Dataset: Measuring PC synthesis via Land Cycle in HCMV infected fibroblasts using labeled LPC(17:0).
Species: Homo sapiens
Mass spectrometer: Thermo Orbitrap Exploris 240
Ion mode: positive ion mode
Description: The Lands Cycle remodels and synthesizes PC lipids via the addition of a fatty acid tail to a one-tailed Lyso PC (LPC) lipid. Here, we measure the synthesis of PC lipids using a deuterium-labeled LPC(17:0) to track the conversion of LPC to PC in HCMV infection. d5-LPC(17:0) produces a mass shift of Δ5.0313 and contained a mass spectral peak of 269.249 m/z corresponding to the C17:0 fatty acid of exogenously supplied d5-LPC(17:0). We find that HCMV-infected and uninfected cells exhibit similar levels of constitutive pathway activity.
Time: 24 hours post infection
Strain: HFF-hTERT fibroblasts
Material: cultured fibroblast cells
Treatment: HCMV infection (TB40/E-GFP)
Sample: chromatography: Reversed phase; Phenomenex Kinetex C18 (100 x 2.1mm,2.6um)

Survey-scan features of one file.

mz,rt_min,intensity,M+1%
533.236,2.15,7.1e4,-
618.469,2.15,5.6e4,-
364.724,2.15,5.4e4,-
654.491,2.15,5.2e4,-
409.080,2.15,4.7e4,-
288.922,2.17,5.0e4,-
249.182,2.18,4.1e5,-
559.424,2.18,2.1e5,-
418.197,2.18,1.3e5,-
531.242,2.18,5.6e4,-
625.236,2.18,5.5e4,-
640.192,2.25,1.2e5,-
687.168,2.25,5.8e4,-
250.186,2.26,6.6e4,-
363.232,2.28,1.6e5,-
486.212,2.28,1.5e5,-
774.988,2.28,1.4e5,53
682.212,2.28,1.3e5,37
341.065,2.28,1.1e5,-
471.165,2.28,7.4e4,-
432.223,2.28,6.0e4,-
644.145,2.29,3.9e5,-
210.193,2.29,1.8e5,-
884.888,2.29,1.4e5,-
628.296,2.29,7.0e4,-
779.000,2.29,6.6e4,-
502.265,2.29,6.1e4,-
616.463,2.30,5.8e5,36
285.094,2.30,9.2e4,-
712.016,2.30,8.9e4,-
942.846,2.30,8.0e4,-
602.447,2.30,5.7e4,-
983.199,2.32,2.7e5,46
409.237,2.32,2.3e5,37
766.974,2.32,2.1e5,59
423.048,2.32,2.0e5,30
317.226,2.32,1.1e5,-
722.280,2.32,1.0e5,-
1233.201,2.32,1.0e5,-
676.238,2.32,9.9e4,-
886.885,2.32,8.8e4,-
680.260,2.32,8.1e4,-
1170.286,2.32,7.9e4,-
208.206,2.32,7.5e4,-
660.489,2.32,7.1e4,-
825.936,2.32,5.3e4,-
322.180,2.33,3.3e5,23
709.016,2.33,3.2e5,-
616.093,2.33,3.0e5,-
294.185,2.33,2.2e5,-
1175.242,2.33,1.9e5,63
431.219,2.33,1.9e5,-
651.057,2.33,1.7e5,-
791.157,2.33,1.2e5,-
882.891,2.33,1.2e5,-
488.191,2.33,9.5e4,-
653.054,2.33,8.4e4,-
483.272,2.33,7.6e4,-
622.174,2.33,6.5e4,-
541.394,2.33,6.4e4,-
844.989,2.33,5.9e4,-
818.916,2.33,5.6e4,-
1345.101,2.33,4.9e4,-
826.929,2.34,2.3e5,-
711.012,2.34,1.8e5,-
715.033,2.34,1.8e5,-
772.991,2.34,1.3e5,-
717.029,2.34,1.2e5,-
252.138,2.34,9.0e4,-
828.926,2.34,8.9e4,-
944.844,2.34,8.6e4,-
781.015,2.34,8.4e4,-
936.829,2.34,8.4e4,-
832.946,2.34,8.1e4,-
478.316,2.34,7.6e4,-
674.504,2.36,5.5e5,-
704.060,2.36,1.0e5,-
387.098,2.36,9.4e4,-
623.166,2.36,8.5e4,-
706.057,2.36,7.5e4,-
265.180,2.36,7.0e4,-
621.171,2.37,1.5e5,-
824.932,2.37,1.4e5,-
664.238,2.37,1.3e5,-
710.019,2.37,1.2e5,-
444.165,2.37,1.2e5,-
418.259,2.37,1.2e5,-
307.248,2.37,1.1e5,-
636.207,2.37,1.1e5,-
645.148,2.37,1.0e5,-
729.073,2.37,1.0e5,-
770.968,2.37,8.3e4,-
295.188,2.37,6.2e4,-
659.116,2.37,5.5e4,-
742.051,2.37,4.9e4,-
556.275,2.39,3.2e5,-
679.257,2.39,2.5e5,-
391.284,2.39,1.1e5,-
241.177,2.39,7.2e4,-
369.245,2.40,1.1e5,-
